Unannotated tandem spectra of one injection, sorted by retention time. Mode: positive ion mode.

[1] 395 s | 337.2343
85.036 (621), 95.085 (515), 137.089 (599), 151.097 (999), 183.100 (599), 189.153 (526), 225.043 (736), 319.337 (547), 326.180 (547), 337.230 (810)

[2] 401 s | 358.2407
95.084 (999), 105.031 (571), 121.101 (580), 145.112 (633), 161.131 (616), 163.075 (919), 213.066 (580), 331.182 (580), 342.206 (660), 349.206 (589)

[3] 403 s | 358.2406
87.046 (590), 159.010 (609), 163.075 (999), 229.156 (942), 243.209 (628), 277.223 (609), 331.226 (714), 340.193 (619), 341.228 (657), 342.213 (894)

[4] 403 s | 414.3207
121.061 (414), 133.081 (385), 271.156 (999), 283.267 (385), 333.284 (466), 395.321 (437), 397.292 (518), 398.303 (703), 399.319 (459), 412.443 (422)

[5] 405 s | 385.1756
175.132 (200), 185.020 (183), 279.212 (159), 297.273 (207), 324.325 (550), 325.331 (287), 351.296 (166), 367.249 (159), 383.195 (169), 385.173 (999)

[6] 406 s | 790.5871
127.077 (659), 271.195 (582), 283.179 (650), 318.212 (650), 443.123 (572), 534.278 (562), 747.318 (601), 770.990 (582), 787.560 (553), 790.590 (999)

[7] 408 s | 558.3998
99.113 (509), 110.105 (496), 133.088 (496), 201.171 (483), 219.171 (470), 386.196 (509), 458.780 (655), 539.418 (509), 549.882 (576), 556.445 (999)

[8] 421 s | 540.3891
81.074 (472), 93.082 (409), 95.081 (444), 97.102 (736), 140.071 (430), 143.107 (673), 188.108 (458), 269.108 (409), 498.311 (465), 505.334 (999)

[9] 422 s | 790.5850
123.115 (345), 212.877 (266), 225.135 (285), 243.192 (280), 260.815 (299), 283.271 (294), 353.173 (360), 471.229 (290), 529.177 (290), 790.582 (999)

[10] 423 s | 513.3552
133.088 (246), 194.131 (211), 283.126 (197), 374.885 (188), 397.266 (472), 399.280 (278), 481.333 (226), 487.107 (180), 506.361 (214), 513.357 (999)

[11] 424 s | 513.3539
85.104 (826), 125.097 (703), 189.167 (839), 289.186 (777), 397.360 (839), 397.665 (728), 439.282 (765), 457.347 (802), 511.232 (752), 511.342 (999)

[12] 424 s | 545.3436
81.067 (487), 150.061 (470), 160.085 (452), 188.105 (461), 204.112 (521), 252.073 (461), 285.278 (461), 329.210 (999), 527.043 (478), 545.347 (615)

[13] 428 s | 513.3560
117.092 (136), 191.179 (121), 209.155 (117), 233.179 (141), 291.199 (140), 433.319 (125), 455.304 (113), 496.422 (113), 511.336 (210), 513.351 (999)

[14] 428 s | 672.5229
115.111 (259), 117.091 (254), 173.151 (315), 174.154 (120), 191.163 (92), 231.192 (203), 252.199 (87), 265.144 (100), 655.504 (248), 672.523 (999)

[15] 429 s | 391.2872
89.056 (423), 186.980 (416), 191.009 (916), 195.118 (826), 202.174 (423), 291.194 (506), 357.287 (448), 377.321 (999), 377.353 (461), 391.292 (525)

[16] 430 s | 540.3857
113.061 (518), 143.106 (581), 175.098 (518), 187.141 (518), 234.124 (518), 298.268 (536), 305.209 (545), 457.350 (999), 458.350 (754), 523.417 (936)

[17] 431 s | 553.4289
127.075 (633), 127.149 (598), 133.082 (571), 271.266 (714), 283.176 (562), 302.932 (633), 510.247 (589), 514.441 (589), 539.368 (589), 553.436 (999)

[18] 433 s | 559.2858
163.146 (49), 165.028 (55), 347.232 (76), 439.333 (68), 455.329 (48), 479.324 (52), 540.698 (48), 542.498 (57), 557.346 (51), 559.290 (999)

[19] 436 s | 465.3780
89.057 (405), 128.148 (295), 175.138 (364), 177.114 (516), 178.118 (249), 283.175 (999), 285.143 (258), 356.938 (336), 416.267 (258), 429.304 (299)

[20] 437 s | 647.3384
133.090 (113), 134.087 (118), 210.120 (109), 215.181 (111), 256.244 (116), 311.254 (116), 361.097 (102), 421.345 (104), 527.392 (162), 647.342 (999)

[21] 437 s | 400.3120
88.995 (84), 184.113 (84), 187.098 (89), 231.198 (99), 311.300 (168), 323.239 (94), 338.802 (87), 348.824 (128), 398.306 (150), 400.308 (999)

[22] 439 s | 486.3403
105.033 (130), 125.064 (125), 139.114 (124), 149.059 (999), 255.036 (108), 296.236 (118), 301.269 (106), 446.149 (103), 467.387 (106), 486.335 (333)

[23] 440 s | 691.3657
172.086 (104), 211.091 (108), 441.430 (106), 457.303 (99), 490.940 (150), 504.792 (99), 571.427 (145), 590.447 (141), 611.442 (118), 691.363 (999)

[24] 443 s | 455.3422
89.058 (490), 102.069 (568), 109.097 (477), 132.998 (490), 147.092 (509), 163.154 (620), 177.112 (999), 340.194 (816), 340.230 (516), 449.318 (901)

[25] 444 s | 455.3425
89.062 (999), 99.115 (534), 165.086 (568), 166.079 (534), 177.112 (758), 217.145 (551), 221.135 (732), 340.222 (784), 351.218 (534), 361.326 (585)

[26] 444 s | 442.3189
95.083 (197), 106.038 (200), 149.061 (999), 151.061 (219), 152.096 (166), 193.094 (216), 223.132 (163), 281.142 (166), 298.014 (191), 304.234 (163)

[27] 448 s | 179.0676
133.062 (139), 143.958 (166), 160.853 (107), 161.060 (999), 161.161 (99), 162.060 (331), 163.011 (125), 163.061 (120), 163.123 (120), 179.068 (128)

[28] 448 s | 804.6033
111.117 (205), 115.081 (221), 133.085 (327), 177.115 (218), 311.180 (435), 475.310 (240), 654.519 (205), 789.520 (205), 801.536 (323), 804.600 (999)

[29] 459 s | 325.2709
90.979 (171), 122.102 (134), 151.141 (155), 201.800 (93), 234.121 (134), 303.191 (134), 308.793 (158), 308.908 (160), 310.227 (168), 325.268 (999)

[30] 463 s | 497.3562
109.102 (290), 132.987 (290), 149.060 (869), 193.070 (302), 277.806 (306), 370.740 (281), 381.284 (277), 424.382 (277), 495.353 (315), 497.358 (999)

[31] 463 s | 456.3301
105.036 (221), 107.087 (104), 149.060 (999), 150.065 (223), 241.200 (106), 275.261 (90), 299.153 (229), 339.224 (101), 439.308 (130), 456.330 (123)

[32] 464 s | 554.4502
113.061 (530), 117.085 (478), 157.084 (504), 177.105 (955), 256.180 (495), 266.333 (548), 362.768 (504), 472.373 (504), 537.432 (716), 554.442 (999)

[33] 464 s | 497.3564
123.038 (470), 149.060 (442), 228.125 (500), 309.276 (434), 331.128 (420), 381.274 (630), 394.089 (434), 494.882 (449), 495.414 (470), 497.358 (999)

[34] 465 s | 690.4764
105.035 (124), 149.060 (927), 150.061 (144), 193.094 (124), 343.250 (116), 525.497 (138), 650.954 (130), 687.547 (198), 688.564 (130), 690.485 (999)

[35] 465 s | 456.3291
85.027 (147), 149.060 (999), 149.137 (192), 150.058 (153), 169.141 (159), 191.174 (145), 208.139 (220), 217.118 (192), 292.270 (147), 315.156 (211)

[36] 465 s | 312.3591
161.098 (221), 162.103 (336), 177.061 (270), 179.111 (208), 184.882 (252), 207.199 (279), 265.277 (287), 295.303 (261), 307.209 (230), 312.361 (999)

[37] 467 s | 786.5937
115.110 (999), 144.075 (289), 239.825 (320), 272.123 (320), 686.525 (315), 691.494 (484), 692.498 (369), 770.515 (338), 775.013 (298), 786.601 (764)

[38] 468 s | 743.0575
115.110 (553), 117.092 (553), 173.156 (999), 231.192 (494), 255.153 (516), 269.711 (505), 365.297 (553), 408.315 (414), 647.461 (510), 740.470 (398)

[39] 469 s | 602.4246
89.057 (113), 94.977 (158), 105.037 (181), 106.040 (129), 135.116 (127), 149.059 (999), 268.147 (115), 529.145 (117), 600.579 (119), 602.426 (617)

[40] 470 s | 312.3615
127.017 (204), 135.042 (358), 161.097 (160), 185.889 (148), 223.097 (195), 225.210 (148), 279.226 (179), 282.187 (192), 297.202 (217), 312.363 (999)

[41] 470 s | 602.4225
88.957 (198), 107.967 (195), 117.085 (218), 133.082 (381), 149.059 (999), 150.062 (501), 163.123 (218), 287.252 (256), 600.466 (184), 602.422 (961)

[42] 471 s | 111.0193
97.326 (67), 99.515 (417), 100.507 (680), 101.510 (411), 108.517 (852), 108.879 (135), 109.519 (999)

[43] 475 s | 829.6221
115.112 (260), 117.087 (272), 173.152 (999), 175.131 (157), 231.193 (240), 233.176 (145), 249.204 (228), 289.234 (134), 307.246 (178), 829.613 (251)

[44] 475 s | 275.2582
85.102 (372), 103.074 (317), 112.116 (365), 175.106 (413), 187.171 (310), 201.177 (407), 234.069 (372), 257.244 (999), 258.255 (689), 275.261 (964)

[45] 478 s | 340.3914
95.049 (83), 149.132 (82), 159.076 (80), 163.075 (99), 179.031 (73), 184.917 (70), 207.136 (62), 306.012 (57), 322.321 (76), 340.392 (999)

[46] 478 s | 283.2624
95.088 (509), 99.121 (436), 107.085 (829), 111.117 (539), 125.097 (454), 139.107 (587), 151.134 (466), 181.161 (660), 247.243 (999), 265.247 (878)

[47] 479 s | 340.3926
140.012 (44), 140.059 (54), 191.000 (44), 191.176 (47), 202.083 (49), 272.891 (44), 293.263 (49), 335.152 (44), 337.018 (62), 340.393 (999)

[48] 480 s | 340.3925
90.990 (27), 97.067 (29), 109.097 (27), 111.112 (28), 125.095 (33), 125.128 (31), 139.150 (28), 155.018 (30), 208.908 (31), 340.393 (999)

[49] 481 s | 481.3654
85.030 (199), 111.016 (218), 163.174 (199), 184.880 (202), 203.175 (231), 254.928 (199), 423.338 (199), 463.398 (206), 479.348 (244), 481.364 (999)

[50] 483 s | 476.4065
93.067 (598), 95.085 (778), 105.074 (574), 107.086 (842), 109.105 (755), 135.116 (873), 164.150 (716), 191.183 (786), 326.295 (999), 333.705 (629)

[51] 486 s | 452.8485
100.079 (161), 115.110 (999), 117.088 (551), 173.153 (578), 175.132 (253), 175.156 (152), 233.175 (195), 249.203 (152), 269.716 (211), 349.260 (175)

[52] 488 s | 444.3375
101.074 (518), 113.064 (642), 115.113 (633), 117.088 (981), 175.128 (910), 233.181 (820), 367.276 (616), 427.377 (714), 442.279 (526), 444.341 (999)

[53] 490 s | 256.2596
77.055 (39), 101.062 (335), 157.116 (316), 205.022 (239), 226.085 (39), 238.242 (361), 239.148 (245), 254.731 (206), 256.263 (999)

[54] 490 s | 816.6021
99.053 (999), 115.117 (852), 190.998 (838), 291.214 (764), 357.979 (910), 450.329 (823), 453.300 (896), 485.297 (793), 617.406 (793), 814.624 (896)

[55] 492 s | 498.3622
90.975 (568), 129.093 (445), 205.195 (431), 214.156 (472), 233.170 (417), 326.234 (438), 381.273 (999), 439.325 (848), 496.413 (417), 498.363 (527)

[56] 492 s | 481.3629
125.031 (190), 155.067 (196), 168.037 (200), 170.076 (231), 197.232 (224), 234.154 (220), 259.164 (251), 353.319 (241), 479.246 (200), 481.363 (999)

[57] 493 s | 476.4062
121.103 (512), 133.085 (562), 140.110 (529), 143.108 (999), 149.129 (714), 171.011 (604), 247.131 (529), 249.039 (520), 340.207 (596), 417.322 (546)

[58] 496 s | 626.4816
184.884 (793), 187.133 (848), 221.138 (834), 228.212 (834), 258.249 (834), 382.113 (889), 387.264 (944), 485.914 (807), 610.553 (889), 623.367 (999)

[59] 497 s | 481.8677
89.060 (788), 115.110 (999), 117.090 (678), 135.104 (414), 149.056 (528), 173.150 (629), 175.128 (379), 231.196 (783), 463.397 (889), 464.408 (511)

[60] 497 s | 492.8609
81.031 (468), 115.112 (999), 117.089 (689), 173.153 (890), 174.152 (556), 175.133 (349), 185.134 (419), 214.155 (486), 243.179 (346), 313.193 (352)

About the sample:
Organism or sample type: Homo sapiens
MS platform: maXis
Study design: Skin swabs from healthy volunteers were collected weekly over 9 weeks while beauty product use was stopped, then a set of common products was applied, then normal routines resumed. The study asks how personal care products change skin chemistry and how long their ingredients persist.
Method: C18 positive ESI, maXis Q-TOF
Material: skin swab, Arm
Time: week 9
Treatment: personal products resumed
Clinical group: healthy
Study: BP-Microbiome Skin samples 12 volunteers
